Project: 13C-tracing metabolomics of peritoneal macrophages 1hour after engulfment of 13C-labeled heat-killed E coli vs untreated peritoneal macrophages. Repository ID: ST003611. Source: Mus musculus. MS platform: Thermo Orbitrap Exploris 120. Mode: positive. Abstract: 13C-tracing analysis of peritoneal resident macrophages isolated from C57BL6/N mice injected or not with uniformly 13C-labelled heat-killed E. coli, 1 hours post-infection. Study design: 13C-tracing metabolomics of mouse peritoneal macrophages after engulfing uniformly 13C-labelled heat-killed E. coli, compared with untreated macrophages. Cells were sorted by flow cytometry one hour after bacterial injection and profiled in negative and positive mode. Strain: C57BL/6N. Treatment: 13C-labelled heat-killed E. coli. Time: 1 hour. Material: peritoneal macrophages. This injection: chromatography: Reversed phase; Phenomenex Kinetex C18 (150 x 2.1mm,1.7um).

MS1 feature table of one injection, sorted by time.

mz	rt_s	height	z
158.003	252	7.2e5	-
68.993	252	4.6e5	-
181.996	252	5.7e4	-
77.999	253	7.6e5	-
100.510	254	7.1e5	-
158.003	254	6.9e5	-
130.967	254	5.1e5	-
156.991	254	2.7e5	-
68.993	254	3.8e5	-
119.029	254	8.0e4	-
112.520	254	1.0e5	-
181.996	255	5.7e4	-
119.029	256	6.8e4	-
68.993	256	3.6e5	-
199.988	257	1.0e6	-
101.012	257	5.9e4	-
96.961	257	6.1e4	-
156.991	258	2.0e5	-
94.045	258	7.7e5	-
158.003	258	6.7e5	-
90.507	258	3.0e5	-
115.964	258	2.5e5	-
109.023	259	6.3e5	1
98.016	259	7.8e4	-
94.045	261	6.6e5	-
68.994	261	3.3e5	-
99.531	261	7.1e5	-
158.003	261	6.4e5	-
119.029	262	7.7e4	-
70.013	262	3.0e5	-
100.510	262	7.1e5	-
184.986	262	3.3e5	-
112.520	263	8.2e4	-
97.515	264	1.1e6	-
68.993	264	3.8e5	-
158.003	264	6.1e5	-
119.029	264	5.8e4	-
115.964	264	1.9e5	-
99.531	265	6.4e5	-
90.507	265	2.3e5	-
202.078	266	1.1e6	-
158.003	266	6.2e5	-
112.018	266	5.8e5	-
91.028	266	2.2e5	-
186.956	267	1.0e6	-
159.969	267	1.0e6	-
112.520	267	5.7e4	-
97.515	267	1.1e6	-
112.018	267	5.5e5	-
90.507	267	2.4e5	-
158.003	268	5.8e5	-
81.521	269	1.2e6	-
68.994	269	2.6e5	-
98.016	269	5.6e4	-
68.993	271	2.5e5	-
68.993	272	2.1e5	-
158.003	273	5.7e5	-
81.521	274	1.2e6	-
90.055	274	6.5e4	-
95.044	274	6.2e4	-
68.993	274	2.3e5	-
100.510	275	6.3e5	-
81.521	278	1.2e6	-
158.003	280	5.6e5	-
112.018	282	3.6e5	-
100.510	285	6.1e5	-
81.521	286	1.2e6	-
99.513	288	1.3e6	-
202.078	291	1.1e6	-
81.521	293	1.1e6	-
82.022	293	6.2e4	-
202.078	294	1.0e6	-
